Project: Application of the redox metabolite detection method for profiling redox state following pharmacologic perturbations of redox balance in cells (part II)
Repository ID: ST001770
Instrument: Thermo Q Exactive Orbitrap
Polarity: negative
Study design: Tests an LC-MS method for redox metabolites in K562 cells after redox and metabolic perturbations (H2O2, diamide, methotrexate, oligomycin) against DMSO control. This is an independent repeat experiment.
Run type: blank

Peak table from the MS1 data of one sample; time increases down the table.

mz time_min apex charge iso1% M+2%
284.863 0.06 1.8e4 - - -
241.181 0.06 1.7e4 - - -
267.161 0.08 2.2e4 - - -
299.149 0.08 2.0e4 - - -
330.895 0.08 1.7e4 - - -
363.092 0.08 1.6e4 - - -
235.155 0.08 1.6e4 - - -
226.109 0.08 1.5e4 - - -
468.986 0.08 1.5e4 - - -
223.171 0.08 1.5e4 - - -
271.155 0.08 1.4e4 - - -
242.104 0.11 2.2e4 - - -
235.182 0.11 1.8e4 - - -
395.152 0.11 1.8e4 - - -
429.323 0.11 1.7e4 - - -
225.161 0.11 1.6e4 - - -
255.160 0.11 1.3e4 - - -
200.958 0.13 3.1e4 - - -
169.135 0.13 2.9e4 - - -
92.025 0.13 2.8e4 - - -
222.114 0.13 1.7e4 - - -
215.057 0.13 1.7e4 - - -
393.102 0.13 1.6e4 - - -
231.088 0.13 1.4e4 - - -
295.138 0.13 1.4e4 - - -
207.012 0.16 2.6e4 - - -
163.040 0.16 2.4e4 - - -
163.077 0.16 2.1e4 - - -
353.216 0.16 2.0e4 - - -
132.900 0.16 1.9e4 - - -
397.199 0.16 1.9e4 - - -
269.023 0.16 1.6e4 - - -
266.929 0.16 1.5e4 - - -
273.883 0.16 1.5e4 - - -
488.878 0.16 1.5e4 - - -
239.165 0.16 1.4e4 - - -
327.954 0.16 1.3e4 - - -
345.868 0.18 2.7e4 - - -
354.879 0.18 2.4e4 - - -
225.161 0.18 2.0e4 - - -
313.174 0.18 2.0e4 - - -
498.952 0.18 1.9e4 - - -
309.208 0.18 1.8e4 - - -
262.908 0.18 1.7e4 - - -
330.922 0.18 1.7e4 - - -
285.171 0.18 1.6e4 - - -
276.902 0.18 1.5e4 - - -
150.031 0.21 2.8e4 - - -
140.072 0.21 2.6e4 - - -
396.027 0.21 2.4e4 - - -
167.108 0.21 2.4e4 - - -
462.995 0.21 2.3e4 - - -
131.010 0.21 2.3e4 - - -
102.020 0.21 2.0e4 - - -
327.190 0.21 1.9e4 - - -
429.323 0.21 1.8e4 - - -
374.044 0.21 1.8e4 - - -
398.022 0.21 1.6e4 - - -
445.318 0.21 1.6e4 - - -
337.185 0.21 1.4e4 - - -
233.191 0.21 1.4e4 - - -
297.280 0.21 1.4e4 - - -
243.180 0.23 1.4e4 - - -
183.066 0.23 2.8e4 - - -
80.012 0.23 2.5e4 - - -
167.071 0.23 2.4e4 - - -
116.940 0.23 2.4e4 - - -
353.201 0.23 2.3e4 - - -
410.967 0.23 1.8e4 - - -
298.247 0.23 1.4e4 - - -
197.155 0.26 3.1e4 - - -
82.954 0.26 3.0e4 - - -
183.139 0.26 2.6e4 - - -
313.079 0.26 2.3e4 - - -
248.080 0.26 2.2e4 - - -
281.257 0.26 1.8e4 - - -
339.327 0.26 1.6e4 - - -
93.018 0.26 1.6e4 - - -
293.196 0.26 1.5e4 - - -
163.077 0.28 3.0e4 - - -
343.873 0.28 2.9e4 - - -
125.900 0.28 2.6e4 - - -
191.129 0.28 2.5e4 - - -
251.148 0.28 2.2e4 - - -
181.087 0.28 2.1e4 - - -
149.024 0.28 2.0e4 - - -
295.207 0.28 2.0e4 - - -
235.182 0.28 1.9e4 - - -
231.088 0.28 1.8e4 - - -
392.865 0.28 1.8e4 - - -
323.169 0.28 1.6e4 - - -
236.079 0.28 1.5e4 - - -
240.144 0.30 1.6e4 - - -
406.903 0.31 3.0e4 - - -
184.968 0.31 2.7e4 - - -
345.868 0.31 2.4e4 - - -
255.124 0.31 2.1e4 - - -
309.280 0.31 2.1e4 - - -
243.197 0.31 2.0e4 - - -
350.871 0.31 1.9e4 - - -
372.066 0.31 1.7e4 - - -
263.165 0.31 1.3e4 - - -
158.935 0.33 2.9e4 - - -
226.181 0.33 2.6e4 - - -
139.015 0.33 2.5e4 - - -
115.007 0.33 2.5e4 - - -
152.072 0.33 2.5e4 - - -
213.067 0.33 2.4e4 - - -
74.994 0.33 2.3e4 - - -
238.870 0.33 2.2e4 3 72 -
224.916 0.33 2.1e4 - - -
139.040 0.33 1.9e4 - - -
78.959 0.33 1.8e4 - - -
266.929 0.33 1.8e4 - - -
189.077 0.33 1.7e4 - - -
366.941 0.33 1.7e4 - - -
231.176 0.33 1.7e4 - - -
162.093 0.33 1.6e4 - - -
227.093 0.36 2.5e4 - - -
330.895 0.36 2.5e4 - - -
182.964 0.36 2.4e4 - - -
170.102 0.36 2.4e4 - - -
182.989 0.36 2.3e4 - - -
193.051 0.36 2.1e4 - - -
299.149 0.36 2.1e4 - - -
156.030 0.36 2.1e4 - - -
182.931 0.36 2.0e4 - - -
285.271 0.36 1.7e4 - - -
365.177 0.36 1.7e4 - - -
258.921 0.36 1.6e4 - - -
334.226 0.36 1.6e4 - - -
242.104 0.36 1.5e4 - - -
116.080 0.38 3.1e4 - - -
173.046 0.38 2.8e4 - - -
111.009 0.38 2.4e4 - - -
297.280 0.38 2.1e4 - - -
226.109 0.38 2.0e4 - - -
97.030 0.38 1.8e4 - - -
239.165 0.38 1.6e4 - - -
165.056 0.38 1.6e4 - - -
299.260 0.38 1.5e4 - - -
273.076 0.38 1.4e4 - - -
224.028 0.38 1.4e4 - - -
373.982 0.38 1.3e4 - - -
403.265 0.40 1.5e4 - - -
234.872 0.41 2.9e4 - - -
141.056 0.41 2.9e4 - - -
118.009 0.41 2.5e4 - - -
161.914 0.41 2.4e4 - - -
262.145 0.41 2.2e4 - - -
241.109 0.41 1.5e4 - - -
235.155 0.41 1.5e4 - - -
330.921 0.41 1.5e4 - - -
226.926 0.43 3.0e4 - - -
113.036 0.43 2.4e4 - - -
454.318 0.43 2.3e4 - - -
313.175 0.43 2.1e4 - - -
462.995 0.43 1.6e4 - - -
224.906 0.43 1.6e4 - - -
350.871 0.43 1.5e4 - - -
337.185 0.43 1.5e4 - - -
251.032 0.43 1.4e4 - - -
186.115 0.46 2.9e4 - - -
167.108 0.46 2.6e4 - - -
215.129 0.46 2.5e4 - - -
188.093 0.46 2.3e4 - - -
197.082 0.46 2.2e4 - - -
97.041 0.46 2.1e4 - - -
288.071 0.46 1.9e4 - - -
142.051 0.46 1.9e4 - - -
328.156 0.46 1.8e4 - - -
292.898 0.46 1.8e4 - - -
221.182 0.46 1.7e4 - - -
278.176 0.46 1.7e4 - - -
392.865 0.46 1.5e4 - - -
417.976 0.46 1.5e4 - - -
238.913 0.46 1.4e4 - - -
154.015 0.48 2.3e4 - - -
213.077 0.48 2.3e4 - - -
180.958 0.48 2.0e4 - - -
294.912 0.48 1.9e4 - - -
159.030 0.48 1.8e4 - - -
293.195 0.48 1.6e4 - - -
263.165 0.48 1.5e4 - - -
266.151 0.48 1.5e4 - - -
325.157 0.48 1.3e4 - - -
110.000 0.51 2.9e4 - - -
152.072 0.51 2.8e4 - - -
213.067 0.51 2.8e4 - - -
237.871 0.51 2.6e4 - - -
141.021 0.51 2.6e4 - - -
311.223 0.51 2.4e4 - - -
251.148 0.51 2.3e4 - - -
226.109 0.51 2.1e4 - - -
215.093 0.51 2.1e4 - - -
267.066 0.51 1.9e4 - - -
239.202 0.51 1.8e4 - - -
386.183 0.51 1.7e4 - - -
246.930 0.51 1.6e4 - - -
185.046 0.51 1.6e4 - - -
141.031 0.53 3.0e4 - - -
423.234 0.53 2.5e4 - - -
161.894 0.53 2.5e4 - - -
283.256 0.53 2.4e4 - - -
154.943 0.53 2.4e4 - - -
125.024 0.53 2.1e4 - - -
239.871 0.53 2.1e4 - - -
100.040 0.53 2.0e4 - - -
327.986 0.53 1.6e4 - - -
154.051 0.53 1.5e4 - - -
329.234 0.53 1.4e4 - - -
261.134 0.53 1.4e4 - - -
283.192 0.53 1.4e4 - - -
255.197 0.53 1.4e4 - - -
400.869 0.55 1.7e4 - - -
130.051 0.56 3.0e4 - - -
124.040 0.56 2.5e4 - - -
262.908 0.56 2.5e4 - - -
158.893 0.56 2.3e4 - - -
82.954 0.56 2.3e4 - - -
225.161 0.56 2.2e4 - - -
240.144 0.56 2.1e4 - - -
150.031 0.56 2.1e4 - - -
228.161 0.56 1.9e4 - - -
241.108 0.56 1.8e4 - - -
121.041 0.56 1.8e4 - - -
332.174 0.56 1.7e4 - - -
93.045 0.56 1.7e4 - - -
266.151 0.56 1.7e4 - - -
260.849 0.56 1.4e4 - - -
251.032 0.56 1.4e4 - - -
269.140 0.56 1.4e4 - - -
264.908 0.56 1.3e4 - - -
363.092 0.58 2.8e4 - - -
330.895 0.58 2.6e4 - - -
235.182 0.58 2.4e4 - - -
492.871 0.58 2.3e4 - - -
227.093 0.58 1.9e4 - - -
243.160 0.58 1.9e4 - - -
353.201 0.58 1.9e4 - - -
243.124 0.58 1.6e4 - - -
462.994 0.58 1.6e4 - - -
281.257 0.58 1.6e4 - - -
305.994 0.58 1.4e4 - - -
234.150 0.61 2.8e4 - - -
191.129 0.61 2.7e4 - - -
125.036 0.61 2.4e4 - - -
198.954 0.61 2.4e4 - - -
156.921 0.61 2.2e4 - - -
224.906 0.61 1.9e4 - - -
226.109 0.61 1.8e4 - - -
299.044 0.61 1.8e4 - - -
72.970 0.61 1.8e4 - - -
309.280 0.61 1.8e4 - - -
197.097 0.61 1.7e4 - - -
257.176 0.61 1.7e4 - - -
353.216 0.61 1.5e4 - - -
410.967 0.61 1.4e4 - - -
258.921 0.61 1.4e4 - - -
315.254 0.63 3.1e4 - - -
225.161 0.63 3.0e4 - - -
206.163 0.63 2.9e4 - - -
187.134 0.63 2.5e4 - - -
197.155 0.63 2.4e4 - - -
354.879 0.63 1.9e4 - - -
239.067 0.63 1.8e4 - - -
299.259 0.63 1.6e4 - - -
222.114 0.63 1.6e4 - - -
252.091 0.63 1.6e4 - - -
316.141 0.63 1.6e4 - - -
307.213 0.66 2.1e4 - - -
140.966 0.66 2.1e4 - - -
154.015 0.66 1.8e4 - - -
336.868 0.66 1.5e4 - - -
256.927 0.66 1.5e4 - - -
227.165 0.68 2.5e4 - - -
327.191 0.68 2.3e4 - - -
150.963 0.68 2.1e4 - - -
293.196 0.68 2.1e4 - - -
188.093 0.68 2.0e4 - - -
140.072 0.68 1.8e4 - - -
376.861 0.68 1.8e4 - - -
262.153 0.68 1.8e4 - - -
429.323 0.68 1.7e4 - - -
261.134 0.68 1.4e4 - - -
395.152 0.70 1.7e4 - - -
130.051 0.71 2.9e4 - - -
119.050 0.71 2.8e4 - - -
125.061 0.71 2.5e4 - - -
226.926 0.71 2.4e4 - - -
409.167 0.71 2.2e4 - - -
243.180 0.71 1.9e4 - - -
343.873 0.71 1.4e4 - - -
299.099 0.71 1.4e4 - - -
276.901 0.71 1.4e4 - - -
231.175 0.71 1.3e4 - - -
164.896 0.73 2.8e4 - - -
257.239 0.73 2.5e4 - - -
215.129 0.73 2.5e4 - - -
328.879 0.73 2.4e4 - - -
179.071 0.73 2.4e4 - - -
149.061 0.73 2.3e4 - - -
236.871 0.73 2.0e4 - - -
235.155 0.73 1.6e4 - - -
233.103 0.73 1.4e4 - - -
233.068 0.73 1.3e4 - - -
139.077 0.76 2.8e4 - - -
271.228 0.76 2.7e4 - - -
162.031 0.76 2.5e4 - - -
350.870 0.76 2.5e4 - - -
97.029 0.76 2.3e4 - - -
343.213 0.76 2.2e4 - - -
454.318 0.76 2.0e4 - - -
243.124 0.76 1.9e4 - - -
298.247 0.76 1.6e4 - - -
223.109 0.76 1.6e4 - - -
295.207 0.76 1.5e4 - - -
237.115 0.76 1.5e4 - - -
150.031 0.78 2.7e4 - - -
152.072 0.78 2.7e4 - - -
101.981 0.78 2.6e4 - - -
191.129 0.78 2.5e4 - - -
213.067 0.78 2.3e4 - - -
522.251 0.78 2.2e4 - - -
401.292 0.78 2.2e4 - - -
182.989 0.78 2.2e4 - - -
251.148 0.78 2.0e4 - - -
241.108 0.78 1.8e4 - - -
229.072 0.78 1.8e4 - - -
365.177 0.78 1.7e4 - - -
341.207 0.78 1.5e4 - - -
239.165 0.78 1.4e4 - - -
342.113 0.81 2.6e4 - - -
186.115 0.81 2.5e4 - - -
93.019 0.81 2.4e4 - - -
247.170 0.81 2.4e4 - - -
273.917 0.81 2.2e4 - - -
299.260 0.81 1.9e4 - - -
203.093 0.81 1.7e4 - - -
226.181 0.81 1.7e4 - - -
153.056 0.81 1.5e4 - - -
267.066 0.81 1.5e4 - - -
124.040 0.83 3.2e4 - - -
111.937 0.83 3.1e4 - - -
139.015 0.83 3.0e4 - - -
215.093 0.83 2.8e4 - - -
177.042 0.83 2.6e4 - - -
158.893 0.83 2.4e4 - - -
327.191 0.83 2.4e4 - - -
266.151 0.83 2.2e4 - - -
514.285 0.83 2.1e4 - - -
313.910 0.83 1.9e4 - - -
223.888 0.83 1.8e4 - - -
236.079 0.83 1.7e4 - - -
261.134 0.83 1.6e4 - - -
372.067 0.83 1.5e4 - - -
257.176 0.83 1.5e4 - - -
366.941 0.83 1.5e4 - - -
355.098 0.83 1.4e4 - - -
221.082 0.86 3.1e4 - - -
127.051 0.86 2.8e4 - - -
403.265 0.86 2.6e4 - - -
423.223 0.86 2.5e4 - - -
401.292 0.86 2.3e4 - - -
154.026 0.86 2.3e4 - - -
123.009 0.86 1.9e4 - - -
309.153 0.86 1.5e4 - - -
241.072 0.86 1.5e4 - - -
235.871 0.86 1.5e4 - - -
397.199 0.86 1.3e4 - - -
353.200 0.87 2.4e4 - - -
226.109 0.88 2.4e4 - - -
313.239 0.88 2.3e4 - - -
337.206 0.88 2.0e4 - - -
327.218 0.88 1.9e4 - - -
255.160 0.88 1.9e4 - - -
241.181 0.88 1.8e4 - - -
239.202 0.88 1.8e4 - - -
377.984 0.88 1.7e4 - - -
255.124 0.88 1.7e4 - - -
227.093 0.88 1.5e4 - - -
392.865 0.88 1.3e4 - - -
492.871 0.90 2.6e4 - - -
126.093 0.90 2.4e4 - - -
158.073 0.90 2.3e4 - - -
237.150 0.90 2.2e4 - - -
343.873 0.90 2.1e4 - - -
267.160 0.90 2.1e4 - - -
337.185 0.90 1.9e4 - - -
330.895 0.90 1.9e4 - - -
285.271 0.90 1.7e4 - - -
429.323 0.90 1.5e4 - - -
309.280 0.90 1.4e4 - - -
213.078 0.93 3.1e4 - - -
86.025 0.93 3.1e4 - - -
163.040 0.93 2.9e4 - - -
82.041 0.93 2.7e4 - - -
226.926 0.93 2.7e4 - - -
197.155 0.93 2.7e4 - - -
164.047 0.93 2.5e4 - - -
